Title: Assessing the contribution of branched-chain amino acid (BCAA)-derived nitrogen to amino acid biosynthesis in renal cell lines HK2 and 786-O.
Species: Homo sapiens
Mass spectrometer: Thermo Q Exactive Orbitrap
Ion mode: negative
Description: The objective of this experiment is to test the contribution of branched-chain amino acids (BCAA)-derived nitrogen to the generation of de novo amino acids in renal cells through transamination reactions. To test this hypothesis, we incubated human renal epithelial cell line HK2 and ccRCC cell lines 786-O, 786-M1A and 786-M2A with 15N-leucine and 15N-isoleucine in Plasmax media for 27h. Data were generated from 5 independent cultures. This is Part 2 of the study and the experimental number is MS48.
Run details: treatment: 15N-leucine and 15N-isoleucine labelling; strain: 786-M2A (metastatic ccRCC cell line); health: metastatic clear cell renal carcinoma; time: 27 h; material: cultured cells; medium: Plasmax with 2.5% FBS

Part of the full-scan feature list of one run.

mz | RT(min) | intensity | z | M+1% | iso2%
87.045 | 1.55 | 1.6e6 | - | - | -
411.238 | 1.55 | 1.5e6 | 1 | 26 | 4
249.032 | 1.57 | 3.5e6 | 1 | 13 | -
458.239 | 1.57 | 1.9e6 | 1 | 23 | 4
157.123 | 1.57 | 1.5e6 | - | - | -
500.278 | 1.57 | 1.2e6 | 1 | 32 | -
135.066 | 1.57 | 1.1e6 | 1 | 6 | -
431.220 | 1.57 | 1.0e6 | 1 | 24 | 33
524.277 | 1.57 | 8.7e5 | 1 | 29 | -
474.234 | 1.59 | 1.0e6 | 1 | 25 | -
339.181 | 1.63 | 2.8e6 | 1 | 21 | -
143.107 | 1.65 | 1.3e6 | - | - | -
93.034 | 1.67 | 1.9e6 | - | - | -
237.124 | 1.72 | 4.4e6 | 1 | 12 | -
129.055 | 1.72 | 2.8e6 | 1 | 5 | -
231.080 | 1.72 | 1.7e6 | - | - | -
174.059 | 1.72 | 1.3e6 | - | - | -
139.092 | 1.74 | 6.7e6 | 1 | 8 | -
190.054 | 1.74 | 2.6e6 | 1 | 8 | -
579.333 | 1.74 | 2.0e6 | 1 | 29 | 7
217.065 | 1.74 | 1.4e6 | 1 | 10 | -
183.082 | 1.76 | 2.3e8 | 1 | 10 | 1
182.076 | 1.76 | 9.1e6 | - | - | -
367.171 | 1.76 | 2.9e6 | 1 | 20 | -
100.985 | 1.76 | 1.5e6 | - | - | -
357.047 | 1.78 | 1.8e6 | 1 | 13 | 6
94.980 | 1.80 | 4.9e6 | - | - | -
172.957 | 1.80 | 1.8e6 | - | - | -
402.192 | 1.80 | 9.5e5 | - | - | -
143.107 | 1.82 | 1.2e6 | - | - | -
218.103 | 1.85 | 2.1e7 | 1 | 9 | 1
100.985 | 1.85 | 1.6e6 | - | - | -
90.971 | 1.85 | 9.3e5 | - | - | -
94.980 | 1.93 | 5.9e6 | - | - | -
194.905 | 1.93 | 1.2e6 | - | - | -
172.957 | 1.95 | 3.5e6 | - | - | -
75.009 | 1.95 | 1.1e6 | - | - | -
116.928 | 1.95 | 9.0e5 | - | - | -
75.009 | 2.01 | 1.2e7 | - | - | -
93.034 | 2.06 | 2.1e6 | - | - | -
87.045 | 2.08 | 1.6e6 | - | - | -
91.022 | 2.10 | 2.9e6 | - | - | -
75.009 | 2.16 | 1.4e7 | 1 | 4 | -
75.009 | 2.37 | 1.5e7 | 1 | 4 | -
93.034 | 2.45 | 2.3e6 | - | - | -
75.009 | 2.48 | 1.6e7 | 1 | 4 | -
101.061 | 2.50 | 2.9e6 | - | - | -
87.045 | 2.52 | 1.6e6 | - | - | -
75.009 | 2.56 | 1.3e7 | - | - | -
143.107 | 2.56 | 1.4e6 | - | - | -
114.936 | 2.58 | 9.4e5 | - | - | -
237.124 | 2.60 | 5.3e6 | 1 | 14 | 1
87.045 | 2.60 | 1.8e6 | - | - | -
183.082 | 2.62 | 4.5e8 | 1 | 10 | 1
182.076 | 2.62 | 1.7e7 | - | - | -
139.092 | 2.62 | 1.3e7 | 1 | 9 | -
353.048 | 2.62 | 8.6e6 | 1 | 19 | 5
101.061 | 2.62 | 3.5e6 | 1 | 7 | -
389.153 | 2.62 | 3.0e6 | 1 | 23 | -
115.076 | 2.62 | 2.6e6 | - | - | -
205.064 | 2.62 | 2.4e6 | 1 | 10 | -
190.054 | 2.62 | 2.1e6 | - | - | -
184.079 | 2.62 | 1.5e6 | - | - | -
176.038 | 2.62 | 1.3e6 | - | - | -
217.065 | 2.62 | 1.2e6 | - | - | -
121.029 | 2.62 | 1.1e6 | - | - | -
371.059 | 2.62 | 1.0e6 | - | - | -
123.902 | 2.62 | 9.2e5 | - | - | -
203.049 | 2.62 | 9.1e5 | - | - | -
160.043 | 2.62 | 9.0e5 | - | - | -
194.049 | 2.64 | 2.8e6 | 1 | 6 | 5
91.022 | 2.66 | 3.0e6 | - | - | -
357.047 | 2.66 | 2.1e6 | 1 | 12 | 6
143.107 | 2.77 | 1.3e6 | - | - | -
94.980 | 2.81 | 5.1e6 | - | - | -
172.957 | 2.81 | 2.3e6 | - | - | -
87.009 | 2.81 | 1.3e6 | - | - | -
91.022 | 2.86 | 2.7e6 | - | - | -
218.103 | 2.88 | 3.1e7 | 1 | 10 | 1
89.024 | 2.90 | 1.5e6 | - | - | -
94.980 | 2.97 | 5.2e6 | - | - | -
89.024 | 3.03 | 3.2e6 | - | - | -
89.024 | 3.12 | 6.4e6 | - | - | -
172.957 | 3.14 | 3.0e6 | - | - | -
94.980 | 3.18 | 5.3e6 | - | - | -
160.061 | 3.24 | 9.3e5 | 1 | 8 | -
89.024 | 3.29 | 2.0e7 | 1 | 3 | -
93.034 | 3.33 | 2.0e6 | - | - | -
89.024 | 3.35 | 2.0e7 | 1 | 3 | 1
100.985 | 3.35 | 1.3e6 | - | - | -
112.051 | 3.35 | 9.5e5 | - | - | -
187.041 | 3.37 | 1.1e6 | - | - | -
143.107 | 3.39 | 1.3e6 | - | - | -
156.963 | 3.39 | 1.2e6 | - | - | -
112.051 | 3.44 | 1.9e6 | 1 | 5 | -
91.022 | 3.56 | 2.7e6 | - | - | -
93.034 | 3.56 | 2.0e6 | - | - | -
143.107 | 3.56 | 1.2e6 | - | - | -
146.966 | 3.61 | 3.5e6 | - | - | -
164.071 | 3.65 | 7.3e6 | 1 | 9 | -
116.035 | 3.65 | 1.4e6 | 1 | 5 | -
143.107 | 3.76 | 1.3e6 | - | - | -
94.980 | 3.78 | 5.5e6 | 1 | 0 | -
172.957 | 3.82 | 2.3e6 | - | - | -
129.032 | 3.89 | 8.9e5 | 1 | 6 | -
128.035 | 3.91 | 1.0e7 | - | - | -
143.107 | 3.95 | 1.2e6 | - | - | -
94.980 | 3.99 | 5.6e6 | - | - | -
157.123 | 4.08 | 1.0e6 | - | - | -
91.022 | 4.10 | 2.7e6 | - | - | -
143.107 | 4.10 | 1.2e6 | - | - | -
131.084 | 4.18 | 8.1e6 | 1 | 7 | -
130.087 | 4.18 | 4.5e6 | 1 | 6 | 12
91.022 | 4.18 | 2.6e6 | - | - | -
146.045 | 4.20 | 6.2e6 | 1 | 6 | -
94.980 | 4.29 | 6.1e6 | - | - | -
94.980 | 4.37 | 6.0e6 | - | - | -
143.107 | 4.37 | 1.2e6 | - | - | -
94.980 | 4.48 | 6.0e6 | - | - | -
172.957 | 4.48 | 3.7e6 | - | - | -
143.107 | 4.67 | 1.2e6 | - | - | -
172.957 | 4.74 | 3.5e6 | - | - | -
148.043 | 4.76 | 1.4e6 | - | - | -
94.980 | 4.84 | 6.1e6 | - | - | -
143.107 | 4.84 | 1.2e6 | - | - | -
172.957 | 4.87 | 3.8e6 | - | - | -
143.107 | 4.97 | 1.2e6 | - | - | -
87.045 | 5.04 | 1.6e6 | - | - | -
143.107 | 5.06 | 1.3e6 | - | - | -
157.123 | 5.06 | 1.0e6 | - | - | -
91.022 | 5.08 | 2.7e6 | - | - | -
203.082 | 5.10 | 1.4e7 | 1 | 12 | -
172.957 | 5.10 | 3.9e6 | - | - | -
225.064 | 5.10 | 9.3e5 | 1 | 13 | -
94.980 | 5.29 | 6.1e6 | - | - | -
94.980 | 5.50 | 5.9e6 | - | - | -
143.107 | 5.50 | 1.2e6 | - | - | -
169.849 | 5.61 | 1.3e6 | - | - | -
123.902 | 5.78 | 1.7e6 | - | - | -
143.107 | 5.78 | 1.2e6 | - | - | -
116.071 | 5.80 | 5.4e6 | 1 | 6 | 1
124.122 | 5.87 | 7.3e6 | 1 | 6 | 1
157.123 | 5.87 | 9.9e5 | - | - | -
143.107 | 5.89 | 1.2e6 | - | - | -
132.868 | 6.02 | 5.9e6 | - | - | -
169.834 | 6.04 | 4.2e6 | - | - | -
167.836 | 6.04 | 3.1e6 | - | - | -
171.831 | 6.04 | 2.1e6 | - | - | -
187.037 | 6.12 | 1.9e6 | 1 | 6 | 34
132.868 | 6.14 | 6.7e6 | - | - | -
134.865 | 6.14 | 6.3e6 | - | - | -
92.928 | 6.14 | 1.2e6 | - | - | -
136.863 | 6.16 | 2.0e6 | - | - | -
136.891 | 6.16 | 9.8e5 | - | - | -
135.030 | 6.18 | 2.0e6 | - | - | -
94.925 | 6.20 | 1.1e6 | - | - | -
96.970 | 6.27 | 1.0e7 | - | - | -
92.928 | 6.27 | 1.7e6 | - | - | -
114.056 | 6.29 | 1.1e7 | 1 | 6 | -
134.894 | 6.29 | 3.3e6 | - | - | -
115.053 | 6.29 | 1.1e6 | - | - | -
136.891 | 6.29 | 1.1e6 | - | - | -
132.868 | 6.35 | 7.0e6 | - | - | -
93.034 | 6.41 | 1.4e6 | - | - | -
273.101 | 6.41 | 1.0e6 | 1 | 15 | 38
237.124 | 6.43 | 3.6e6 | 1 | 14 | -
132.868 | 6.45 | 5.6e6 | - | - | -
92.928 | 6.45 | 3.0e6 | - | - | -
135.030 | 6.49 | 2.6e6 | - | - | -
96.970 | 6.52 | 1.6e7 | - | - | -
98.967 | 6.52 | 6.0e6 | - | - | -
208.934 | 6.54 | 2.8e7 | 1 | 0 | 41
209.934 | 6.54 | 2.8e6 | 1 | 11 | 37
286.911 | 6.56 | 6.6e6 | - | - | -
172.957 | 6.56 | 2.1e6 | - | - | -
336.898 | 6.56 | 1.4e6 | 1 | 21 | 13
215.041 | 6.56 | 1.0e6 | 1 | 7 | -
288.908 | 6.58 | 2.8e6 | - | - | -
232.924 | 6.58 | 2.4e6 | - | - | -
287.911 | 6.58 | 1.0e6 | 1 | 11 | 35
94.925 | 6.62 | 5.2e6 | - | - | -
96.922 | 6.62 | 1.0e6 | - | - | -
92.928 | 6.64 | 7.0e6 | - | - | -
252.941 | 6.64 | 1.1e6 | - | - | -
312.908 | 6.66 | 2.7e6 | 1 | 26 | 44
92.928 | 6.68 | 7.2e6 | - | - | -
101.061 | 6.68 | 1.7e6 | - | - | -
172.957 | 6.68 | 1.6e6 | - | - | -
246.057 | 6.70 | 9.2e5 | - | - | -
96.970 | 6.75 | 1.6e7 | - | - | -
330.918 | 6.77 | 2.8e6 | 1 | 25 | 44
98.967 | 6.89 | 6.6e6 | - | - | -
172.957 | 6.91 | 1.2e6 | - | - | -
198.954 | 6.93 | 1.5e6 | - | - | -
94.925 | 6.98 | 4.1e6 | - | - | -
96.970 | 7.02 | 1.7e7 | 1 | 1 | 1
94.925 | 7.06 | 4.8e6 | - | - | -
92.928 | 7.08 | 6.9e6 | - | - | -
196.074 | 7.08 | 6.0e6 | 1 | 8 | 35
146.082 | 7.08 | 4.3e6 | 1 | 6 | -
283.029 | 7.08 | 1.3e6 | - | - | -
87.045 | 7.08 | 1.1e6 | - | - | -
208.934 | 7.10 | 2.2e7 | 1 | 0 | 42
209.934 | 7.10 | 2.2e6 | 1 | 13 | 37
91.022 | 7.10 | 1.9e6 | - | - | -
172.957 | 7.10 | 1.9e6 | - | - | -
391.025 | 7.10 | 1.5e6 | - | - | -
287.052 | 7.12 | 8.6e7 | 1 | 7 | 2
288.049 | 7.12 | 1.9e7 | 1 | 10 | 2
215.032 | 7.12 | 1.5e7 | 1 | 6 | 35
111.020 | 7.12 | 1.5e7 | 1 | 4 | 1
112.017 | 7.12 | 3.5e6 | 1 | 6 | -
243.062 | 7.12 | 2.2e6 | 1 | 12 | 3
93.034 | 7.18 | 1.6e6 | - | - | -
132.868 | 7.23 | 7.1e6 | - | - | -
180.066 | 7.23 | 3.9e6 | - | - | -
87.045 | 7.23 | 1.6e6 | - | - | -
136.891 | 7.23 | 9.4e5 | - | - | -
101.024 | 7.25 | 1.1e6 | 1 | 6 | -
169.834 | 7.27 | 4.3e6 | - | - | -
167.836 | 7.27 | 3.4e6 | - | - | -
91.022 | 7.27 | 2.6e6 | - | - | -
222.098 | 7.27 | 1.8e6 | 1 | 9 | -
94.980 | 7.29 | 5.2e6 | - | - | -
171.831 | 7.29 | 2.2e6 | - | - | -
167.021 | 7.31 | 3.1e6 | - | - | -
101.061 | 7.31 | 2.9e6 | - | - | -
87.045 | 7.33 | 1.7e6 | - | - | -
157.123 | 7.33 | 1.1e6 | - | - | -
87.045 | 7.40 | 1.7e6 | - | - | -
167.021 | 7.46 | 1.1e7 | 1 | 5 | 1
143.107 | 7.48 | 1.4e6 | - | - | -
182.031 | 7.50 | 9.0e5 | 1 | 7 | -
94.980 | 7.55 | 5.5e6 | - | - | -
172.957 | 7.59 | 1.1e6 | - | - | -
91.022 | 7.67 | 2.8e6 | - | - | -
94.980 | 7.72 | 5.8e6 | - | - | -
217.048 | 7.74 | 7.2e6 | 1 | 7 | 34
181.071 | 7.80 | 5.6e6 | 1 | 7 | 1
172.957 | 7.80 | 2.1e6 | - | - | -
102.056 | 7.80 | 1.1e6 | - | - | -
157.123 | 7.82 | 1.1e6 | - | - | -
94.980 | 7.84 | 6.1e6 | - | - | -
91.022 | 7.89 | 2.7e6 | - | - | -
143.107 | 7.95 | 1.3e6 | - | - | -
245.043 | 8.06 | 4.7e6 | 1 | 7 | 2
94.980 | 8.08 | 6.5e6 | - | - | -
123.902 | 8.12 | 2.0e6 | 1 | 2 | 41
91.022 | 8.14 | 2.7e6 | - | - | -
143.107 | 8.14 | 1.2e6 | - | - | -
232.924 | 8.27 | 1.1e6 | - | - | -
154.947 | 8.27 | 8.8e5 | - | - | -
94.980 | 8.29 | 6.7e6 | - | - | -
172.957 | 8.29 | 4.2e6 | - | - | -
87.045 | 8.29 | 1.6e6 | - | - | -
143.107 | 8.29 | 1.2e6 | - | - | -
208.934 | 8.33 | 5.3e6 | - | - | -
215.032 | 8.33 | 5.1e6 | 1 | 6 | 34
169.834 | 8.33 | 4.9e6 | - | - | -
132.868 | 8.33 | 4.6e6 | - | - | -
134.865 | 8.33 | 4.1e6 | - | - | -
287.052 | 8.33 | 3.4e6 | 1 | 9 | -
183.082 | 8.33 | 3.3e6 | - | - | -
217.048 | 8.33 | 2.9e6 | 1 | 7 | 30
171.831 | 8.33 | 2.3e6 | - | - | -
210.931 | 8.33 | 2.2e6 | - | - | -
134.894 | 8.33 | 2.2e6 | - | - | -
98.967 | 8.33 | 2.2e6 | - | - | -
136.863 | 8.33 | 1.3e6 | - | - | -
114.056 | 8.33 | 9.3e5 | - | - | -
91.022 | 8.37 | 2.8e6 | - | - | -
195.051 | 8.44 | 1.9e6 | 1 | 8 | 2
166.054 | 8.48 | 1.8e6 | - | - | -
143.107 | 8.48 | 1.3e6 | - | - | -
94.980 | 8.50 | 6.9e6 | - | - | -
100.985 | 8.50 | 1.3e6 | - | - | -
143.107 | 8.59 | 1.2e6 | - | - | -
94.980 | 8.72 | 6.3e6 | 1 | 0 | 4
143.107 | 8.74 | 1.3e6 | - | - | -
91.022 | 8.76 | 2.9e6 | - | - | -
259.091 | 8.78 | 9.4e5 | 1 | 10 | -
298.114 | 8.80 | 7.5e6 | 1 | 11 | 2
118.051 | 8.84 | 1.6e7 | 1 | 5 | 1
292.016 | 8.84 | 1.7e6 | - | - | -
126.003 | 8.84 | 1.5e6 | - | - | -
100.985 | 8.87 | 1.4e6 | - | - | -
93.034 | 8.89 | 2.2e6 | - | - | -
124.007 | 8.91 | 8.9e7 | - | - | -
271.004 | 8.91 | 4.1e6 | 1 | 3 | 10
123.902 | 8.95 | 1.7e6 | - | - | -
124.007 | 9.01 | 1.1e8 | 1 | 2 | 4
125.006 | 9.01 | 9.0e5 | 1 | 5 | 14
249.021 | 9.03 | 3.5e6 | 1 | 4 | 8
297.972 | 9.05 | 3.4e6 | - | - | -
304.070 | 9.12 | 3.7e6 | 1 | 9 | -
115.076 | 9.14 | 2.6e6 | - | - | -
375.949 | 9.14 | 1.2e6 | 1 | 16 | 14
93.034 | 9.16 | 2.1e6 | - | - | -
87.045 | 9.16 | 1.8e6 | - | - | -
157.123 | 9.16 | 1.1e6 | - | - | -
94.980 | 9.18 | 7.1e6 | - | - | -
172.957 | 9.18 | 3.1e6 | - | - | -
143.107 | 9.18 | 1.3e6 | - | - | -
215.032 | 9.27 | 6.5e6 | 1 | 7 | 33
88.040 | 9.27 | 2.2e6 | - | - | -
208.934 | 9.27 | 1.3e6 | - | - | -
242.051 | 9.31 | 9.4e5 | 1 | 7 | -
130.051 | 9.33 | 1.6e6 | 1 | 7 | -
194.905 | 9.33 | 1.1e6 | - | - | -
232.924 | 9.33 | 9.7e5 | - | - | -
88.040 | 9.35 | 7.8e6 | 1 | 4 | -
172.957 | 9.35 | 5.3e6 | - | - | -
171.006 | 9.35 | 2.5e6 | - | - | -
100.985 | 9.35 | 1.4e6 | - | - | -
154.947 | 9.35 | 1.0e6 | - | - | -
94.980 | 9.39 | 8.7e6 | - | - | -
334.125 | 9.42 | 1.7e6 | 1 | 15 | -
143.107 | 9.44 | 1.3e6 | - | - | -
100.985 | 9.44 | 1.2e6 | - | - | -
88.040 | 9.46 | 1.2e7 | - | - | -
130.062 | 9.48 | 7.0e6 | 1 | 4 | -
307.113 | 9.48 | 1.0e6 | 1 | 12 | -
283.113 | 9.50 | 1.6e6 | 1 | 9 | -
152.044 | 9.50 | 1.1e6 | 1 | 6 | 17
123.902 | 9.52 | 1.4e6 | - | - | -
239.140 | 9.52 | 9.0e5 | 1 | 15 | -
387.165 | 9.54 | 3.2e6 | 1 | 13 | 3
154.062 | 9.56 | 4.4e7 | 1 | 7 | -
288.120 | 9.56 | 2.2e6 | 1 | 11 | 3
302.101 | 9.58 | 9.7e5 | 1 | 10 | -
318.095 | 9.60 | 3.9e7 | 1 | 10 | 2
171.006 | 9.60 | 2.4e7 | 1 | 4 | 1
256.095 | 9.60 | 5.6e6 | 1 | 9 | -
197.022 | 9.60 | 4.4e6 | 1 | 6 | 1
93.034 | 9.60 | 2.0e6 | - | - | -
226.048 | 9.60 | 1.4e6 | 1 | 8 | -
192.988 | 9.62 | 1.4e6 | 1 | 4 | -
88.040 | 9.65 | 4.4e6 | - | - | -
93.034 | 9.69 | 2.0e6 | - | - | -
172.957 | 9.71 | 3.1e6 | - | - | -
94.980 | 9.73 | 8.5e6 | - | - | -
108.012 | 9.73 | 1.1e6 | - | - | -
91.022 | 9.77 | 2.9e6 | - | - | -
154.947 | 9.86 | 1.3e6 | - | - | -
172.957 | 9.88 | 6.8e6 | - | - | -
94.980 | 9.90 | 8.4e6 | - | - | -
154.947 | 9.94 | 1.2e6 | - | - | -
127.051 | 9.96 | 9.8e5 | - | - | -
91.022 | 9.98 | 2.9e6 | - | - | -
143.107 | 10.02 | 1.2e6 | - | - | -
128.035 | 10.02 | 9.9e5 | - | - | -
319.026 | 10.05 | 2.2e6 | 1 | 10 | 7
145.061 | 10.07 | 3.8e7 | 1 | 6 | 1
313.113 | 10.07 | 2.1e6 | 1 | 9 | -
127.051 | 10.09 | 1.8e6 | 1 | 6 | -
128.035 | 10.09 | 1.0e6 | 1 | 6 | -
167.043 | 10.11 | 1.4e6 | 1 | 5 | -
94.980 | 10.15 | 8.1e6 | - | - | -
131.046 | 10.15 | 5.3e6 | 1 | 5 | 1
172.957 | 10.15 | 5.3e6 | - | - | -
172.957 | 10.25 | 6.8e6 | - | - | -
161.045 | 10.25 | 3.5e6 | - | - | -
154.947 | 10.25 | 1.3e6 | - | - | -
94.980 | 10.28 | 8.2e6 | - | - | -
194.905 | 10.28 | 1.7e6 | - | - | -
100.985 | 10.34 | 1.6e6 | - | - | -
172.957 | 10.36 | 7.3e6 | - | - | -
232.924 | 10.36 | 1.6e6 | - | - | -
154.947 | 10.36 | 1.4e6 | - | - | -
161.045 | 10.38 | 1.1e7 | 1 | 7 | 1
104.035 | 10.40 | 1.1e6 | - | - | -
218.066 | 10.44 | 5.3e6 | 1 | 8 | 2
115.076 | 10.44 | 2.4e6 | - | - | -
219.064 | 10.44 | 1.3e6 | 1 | 8 | -
101.061 | 10.46 | 2.8e6 | - | - | -
168.027 | 10.50 | 4.2e6 | - | - | -
613.160 | 10.50 | 3.3e6 | - | - | -
329.054 | 10.50 | 9.4e5 | - | - | -
306.076 | 10.53 | 2.3e8 | - | - | -
307.073 | 10.53 | 5.2e7 | - | - | -
308.072 | 10.53 | 8.4e6 | 1 | 13 | 3
328.058 | 10.53 | 3.3e6 | - | - | -
152.534 | 10.53 | 3.0e6 | 2 | 10 | -
309.069 | 10.53 | 2.3e6 | 1 | 11 | -
614.158 | 10.53 | 2.2e6 | 1 | 42 | 15
272.088 | 10.53 | 1.8e6 | 1 | 13 | -
635.142 | 10.53 | 1.1e6 | 1 | 56 | 29
91.022 | 10.55 | 2.9e6 | - | - | -
188.056 | 10.57 | 4.4e6 | 1 | 9 | -
129.038 | 10.57 | 1.5e6 | - | - | -
308.080 | 10.57 | 1.3e6 | - | - | -
146.050 | 10.57 | 1.2e6 | 1 | 19 | -
306.091 | 10.57 | 1.1e6 | - | - | -
189.053 | 10.57 | 1.1e6 | - | - | -
129.032 | 10.59 | 7.6e6 | 1 | 7 | -
168.027 | 10.59 | 6.2e6 | 1 | 7 | -
146.039 | 10.59 | 2.7e6 | - | - | -
147.042 | 10.61 | 9.9e7 | 1 | 5 | 1
91.022 | 10.61 | 2.8e6 | - | - | -
169.024 | 10.61 | 1.7e6 | 1 | 4 | -
